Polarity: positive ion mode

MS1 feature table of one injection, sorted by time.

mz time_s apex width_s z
638.607 913 2.9e1 4 -
616.531 913 2.7e1 2 -
824.464 913 2.2e1 8 -
558.464 913 1.8e1 3 -
758.506 913 1.6e1 6 -
624.588 914 3.6e1 7 -
632.557 914 3.6e1 10 -
596.562 914 3.1e1 4 -
138.977 914 3.0e1 11 -
146.980 914 2.6e1 11 -
688.603 914 2.5e1 5 -
510.362 914 2.3e1 4 -
615.510 914 1.6e1 4 -
552.507 914 5.4e1 7 -
529.219 914 4.3e1 5 -
830.452 914 3.1e1 5 -
630.538 914 2.7e1 12 -
313.886 914 2.2e1 4 -
514.497 914 1.5e1 5 -
829.432 915 7.4e1 7 1
522.457 915 5.4e1 7 -
554.516 915 4.3e1 5 -
604.539 915 3.9e1 7 -
674.591 915 2.9e1 4 -
579.513 915 2.7e1 9 -
286.897 915 1.7e1 13 -
113.966 915 1.6e1 4 -
594.548 915 4.9e1 7 -
593.535 915 3.5e1 7 -
621.566 915 2.7e1 4 -
561.475 915 2.2e1 3 -
156.993 915 1.8e1 3 -
629.524 915 1.5e1 4 -
682.103 915 1.4e1 5 -
182.961 916 6.5e1 7 -
537.470 916 2.5e1 6 -
654.540 916 1.5e1 5 -
186.977 916 6.2e1 18 -
536.473 916 6.0e1 5 -
471.299 916 5.3e1 7 1
535.459 916 2.8e1 8 -
577.511 916 2.7e1 4 -
308.287 916 2.1e1 3 -
313.893 916 1.5e1 3 -
393.186 917 4.5e1 4 -
518.435 917 2.7e1 11 -
539.487 917 2.6e1 2 -
580.169 917 2.5e1 4 -
549.483 917 2.5e1 7 -
597.571 917 2.4e1 6 -
661.571 917 1.7e1 3 -
545.426 917 1.6e1 5 -
968.480 917 1.4e1 4 -
562.497 917 5.4e1 6 -
543.165 917 3.2e1 3 -
644.563 917 2.9e1 7 -
138.982 917 2.8e1 9 -
765.397 917 2.1e1 6 -
600.514 917 2.1e1 5 -
137.965 917 1.6e1 7 -
568.535 918 4.8e1 7 -
590.517 918 4.2e1 6 -
542.170 918 2.8e1 7 -
633.561 918 2.3e1 8 -
533.442 918 2.2e1 7 -
592.227 918 8.1e1 5 -
829.424 918 4.6e1 3 -
101.510 918 3.5e1 4 -
498.459 918 3.2e1 10 -
561.467 918 2.1e1 5 -
575.064 918 1.6e1 2 -
592.219 919 8.2e1 5 -
423.287 919 8.1e1 4 -
101.972 919 1.5e1 6 -
610.576 919 4.1e1 7 -
596.572 919 3.7e1 6 -
577.505 919 3.5e1 4 -
562.097 919 3.2e1 3 -
558.457 919 2.5e1 4 -
656.553 919 2.2e1 2 -
647.578 919 2.1e1 6 -
511.463 919 2.0e1 11 -
608.568 920 4.9e1 6 -
634.572 920 4.5e1 11 -
636.591 920 4.3e1 10 -
617.382 920 3.9e1 4 -
588.504 920 3.8e1 13 -
270.271 920 3.7e1 3 -
496.459 920 3.3e1 5 -
642.531 920 2.8e1 7 -
524.479 920 6.5e1 9 -
427.276 920 6.2e1 7 -
580.543 920 4.6e1 4 -
604.538 920 4.2e1 4 -
142.992 920 4.0e1 5 -
512.484 920 3.5e1 17 -
702.626 920 2.0e1 6 -
686.598 920 2.0e1 5 -
720.665 920 1.9e1 4 -
578.521 921 6.5e1 24 -
618.541 921 4.7e1 10 -
568.526 921 3.8e1 4 -
666.623 921 3.5e1 5 -
449.235 921 3.3e1 5 -
607.552 921 2.3e1 4 -
167.990 921 1.8e1 8 -
625.602 921 1.6e1 3 -
140.995 921 7.2e1 23 -
223.982 921 4.0e1 15 -
508.446 921 3.5e1 4 -
630.554 921 3.3e1 4 -
484.447 921 2.6e1 9 -
927.155 921 2.2e1 9 -
663.590 921 2.0e1 15 -
547.462 921 1.9e1 4 -
450.361 921 1.7e1 4 -
185.983 921 1.5e1 4 -
102.510 921 1.4e1 11 -
482.440 922 2.9e1 3 -
672.601 922 2.8e1 8 -
548.467 922 4.2e1 9 -
602.521 922 3.7e1 4 -
117.965 922 3.0e1 15 -
635.559 922 2.8e1 5 -
501.343 922 2.6e1 4 -
657.546 922 1.9e1 3 -
539.496 923 2.8e1 5 -
523.464 923 2.3e1 6 -
572.470 923 2.2e1 6 -
110.022 923 1.9e1 7 -
513.486 923 1.9e1 3 -
500.485 923 1.9e1 4 -
580.535 923 5.7e1 5 -
620.557 923 5.4e1 14 -
145.957 923 5.0e1 14 -
186.981 923 4.9e1 4 -
634.564 923 4.4e1 5 -
245.872 923 4.1e1 8 -
101.512 923 4.1e1 24 -
646.572 923 4.0e1 14 -
659.579 923 2.3e1 6 -
165.991 924 3.7e1 8 -
497.454 924 2.0e1 5 -
651.604 924 1.9e1 7 -
613.493 924 1.6e1 4 -
600.490 924 3.3e1 3 -
666.628 924 3.3e1 3 -
639.615 924 2.5e1 3 -
661.594 924 2.0e1 9 -
229.131 924 1.5e1 6 -
592.533 925 5.6e1 8 -
555.517 925 2.4e1 6 -
146.986 925 2.8e1 4 -
633.563 925 2.6e1 6 -
677.620 925 1.9e1 4 -
470.435 925 1.8e1 5 -
538.494 926 7.5e1 24 -
609.561 926 3.7e1 9 -
506.434 926 3.1e1 7 -
103.964 926 2.2e1 6 -
708.623 926 1.9e1 5 -
714.610 926 1.5e1 5 -
568.532 926 4.9e1 3 -
733.379 926 4.5e1 4 1
574.500 926 4.3e1 3 -
529.216 926 3.3e1 5 -
623.570 926 3.0e1 5 -
692.620 926 3.0e1 4 -
611.568 926 2.4e1 6 -
765.393 926 2.1e1 4 -
383.260 927 5.8e1 7 -
560.470 927 4.3e1 10 -
672.586 927 3.4e1 6 -
165.987 927 3.3e1 5 -
142.992 927 3.1e1 6 -
509.458 927 2.0e1 6 -
494.778 927 1.6e1 8 -
496.448 927 4.7e1 7 1
635.584 927 3.2e1 3 -
676.624 927 3.2e1 2 -
284.895 927 3.0e1 9 -
927.170 927 2.1e1 4 -
675.597 927 1.9e1 3 -
596.556 928 5.3e1 9 -
510.472 928 4.4e1 5 -
582.553 928 4.3e1 7 -
593.535 928 3.8e1 13 -
662.606 928 3.6e1 5 -
642.544 928 3.4e1 6 -
539.492 928 2.6e1 7 -
532.226 928 2.2e1 4 -
100.960 928 1.9e1 5 -
527.492 928 1.8e1 4 -
301.129 928 1.7e1 5 -
504.432 928 1.6e1 8 -
520.445 928 3.8e1 19 -
584.556 928 3.6e1 9 -
532.434 928 2.7e1 5 -
673.584 928 2.2e1 5 -
102.094 928 1.6e1 10 -
705.404 928 1.4e1 4 -
562.486 929 5.9e1 4 -
574.492 929 5.1e1 4 -
678.615 929 3.6e1 4 -
586.493 929 3.3e1 3 1
138.980 929 2.2e1 5 -
601.511 929 1.9e1 5 -
533.436 929 1.6e1 3 -
729.364 930 5.4e1 4 -
498.473 930 2.9e1 5 -
165.993 930 2.9e1 5 -
765.415 930 2.2e1 4 -
603.519 930 2.2e1 4 -
714.624 930 1.7e1 4 -
536.479 930 7.2e1 19 -
624.577 930 4.8e1 3 -
560.477 930 4.2e1 14 -
579.512 930 3.9e1 7 -
628.528 930 2.8e1 5 -
617.542 930 2.5e1 6 -
100.964 930 1.6e1 7 -
531.227 931 5.3e1 6 -
568.533 931 4.8e1 5 -
567.526 931 3.8e1 6 -
496.456 931 3.8e1 10 -
523.470 931 2.9e1 4 -
528.517 931 2.4e1 5 -
928.154 931 1.9e1 5 -
452.390 931 1.6e1 3 -
317.271 931 1.5e1 3 -
182.962 931 6.5e1 10 -
635.573 931 3.9e1 4 -
605.535 931 3.3e1 6 -
663.609 931 2.4e1 8 -
703.638 931 1.8e1 5 -
256.903 931 1.6e1 4 -
578.525 932 7.2e1 7 -
144.984 932 6.6e1 41 -
534.462 932 5.1e1 22 -
595.554 932 3.7e1 12 -
547.460 932 1.9e1 5 -
243.877 932 5.6e1 10 -
508.442 932 4.3e1 3 -
591.526 932 3.5e1 8 -
621.550 932 3.1e1 5 -
649.605 932 3.0e1 8 -
532.446 932 3.0e1 7 -
656.579 932 2.0e1 5 -
671.576 932 1.7e1 8 -
622.578 933 5.9e1 24 -
624.593 933 4.6e1 3 -
660.583 933 4.3e1 5 -
758.509 933 3.6e1 7 1
589.503 933 3.2e1 5 -
619.552 933 2.9e1 8 -
603.525 933 2.5e1 5 -
689.624 933 1.9e1 4 -
182.186 933 1.4e1 16 -
548.473 933 6.4e1 25 -
569.540 933 2.8e1 4 -
524.478 934 6.4e1 6 -
636.587 934 5.7e1 7 -
630.542 934 4.4e1 12 -
471.214 934 4.1e1 8 -
577.514 934 2.7e1 4 -
146.982 934 2.4e1 11 -
670.579 934 2.4e1 10 -
607.551 934 4.3e1 5 -
558.475 934 2.8e1 6 -
539.496 934 2.7e1 5 -
554.517 935 6.3e1 3 1
688.622 935 3.8e1 8 -
563.501 935 3.4e1 4 -
611.587 935 2.5e1 5 -
547.472 935 1.8e1 5 -
650.602 935 5.4e1 19 1
662.599 935 4.2e1 5 -
658.572 935 3.6e1 9 -
273.161 935 1.7e1 3 -
617.375 936 8.5e1 5 1
600.376 936 8.2e1 4 1
550.491 936 7.8e1 15 -
666.628 936 3.1e1 5 -
661.598 936 2.5e1 5 -
468.425 936 1.8e1 6 -
622.570 936 6.0e1 6 -
522.463 936 5.8e1 12 -
565.510 936 5.0e1 12 -
644.554 936 3.9e1 18 -
633.365 936 3.5e1 5 -
690.632 936 3.5e1 5 -
523.460 936 2.0e1 2 -
564.506 937 7.9e1 10 -
599.368 937 7.7e1 5 -
576.505 937 6.6e1 24 -
568.541 937 5.2e1 8 -
646.576 937 4.8e1 7 -
508.450 937 4.7e1 4 -
337.252 937 3.3e1 6 -
313.263 937 2.8e1 4 -
484.454 937 2.5e1 4 -
693.648 937 1.9e1 5 -
514.489 937 1.9e1 10 -
317.202 937 1.5e1 4 -
662.410 937 1.4e1 4 -
579.517 937 3.6e1 5 -
532.448 937 3.0e1 3 -
589.495 937 2.5e1 3 -
706.640 937 2.5e1 6 -
513.483 937 2.0e1 4 -
509.446 937 1.6e1 6 -
158.968 937 1.4e1 4 -
610.580 938 5.2e1 3 -
607.540 938 4.1e1 3 -
560.467 938 3.7e1 4 -
577.518 938 3.4e1 4 -
245.872 938 3.0e1 15 -
103.961 938 1.7e1 9 -
767.383 938 1.5e1 5 -
453.754 938 1.5e1 6 -
630.541 938 4.2e1 3 -
338.323 938 4.1e1 2 -
676.615 938 4.1e1 3 -
528.498 938 3.1e1 6 -
702.629 938 3.0e1 9 -
600.502 938 3.0e1 4 -
712.613 938 2.5e1 5 -
556.432 938 1.9e1 4 -
927.157 938 1.7e1 4 -
548.479 939 5.8e1 4 -
632.563 939 5.4e1 21 -
526.501 939 4.5e1 4 -
624.578 939 4.5e1 7 -
520.452 939 3.6e1 5 -
186.978 939 4.9e1 14 -
182.961 939 4.6e1 26 -
508.458 939 4.4e1 3 -
614.519 939 4.0e1 4 -
539.490 939 3.4e1 2 -
223.981 939 2.9e1 3 -
541.500 939 2.3e1 3 -
529.211 939 1.6e1 3 -
679.630 939 1.5e1 5 -
664.626 940 4.8e1 7 -
591.514 940 3.8e1 6 -
506.435 940 3.1e1 3 -
704.639 940 3.1e1 4 -
716.650 940 2.3e1 6 -
656.530 940 2.1e1 5 -
703.622 940 2.0e1 6 -
608.558 940 7.3e1 10 -
406.301 940 5.8e1 6 -
546.467 940 4.1e1 13 -
569.542 940 3.3e1 6 -
537.494 940 2.9e1 9 -
482.435 940 2.5e1 4 -
165.990 940 1.8e1 5 -
114.018 940 1.6e1 6 -
620.563 941 7.3e1 8 -
604.542 941 6.7e1 4 -
554.523 941 6.5e1 11 -
563.492 941 4.4e1 9 -
512.479 941 3.8e1 8 -
603.526 941 3.1e1 4 -
714.619 941 2.6e1 6 2
728.637 941 1.7e1 5 -
551.487 941 3.9e1 4 -
617.546 941 3.6e1 3 -
518.429 941 1.9e1 4 -
748.668 941 1.5e1 5 -
618.548 942 5.8e1 26 1
636.586 942 5.8e1 6 1
656.550 942 3.1e1 6 -
659.587 942 2.7e1 8 -
657.554 942 2.7e1 9 -
337.258 942 2.2e1 6 -
673.592 942 2.1e1 12 -
536.475 942 6.9e1 3 1
648.586 942 6.2e1 11 -
582.552 942 6.0e1 8 -
616.530 942 4.7e1 15 -
607.554 942 4.3e1 9 -
145.959 942 4.0e1 6 -
692.632 942 3.7e1 6 -
146.980 942 3.1e1 4 -
558.462 942 3.0e1 4 -
927.161 942 2.5e1 8 -
515.331 942 1.8e1 3 -
622.568 943 7.0e1 4 -
567.524 943 4.9e1 4 -
560.476 943 4.8e1 4 -
541.524 943 2.3e1 3 -
273.152 943 2.1e1 8 -
562.493 943 6.5e1 4 -
660.590 943 5.6e1 5 -
579.535 943 4.9e1 6 -
662.608 943 4.6e1 6 -
685.582 943 1.8e1 5 -
552.503 944 7.9e1 7 1
609.572 944 4.1e1 8 -
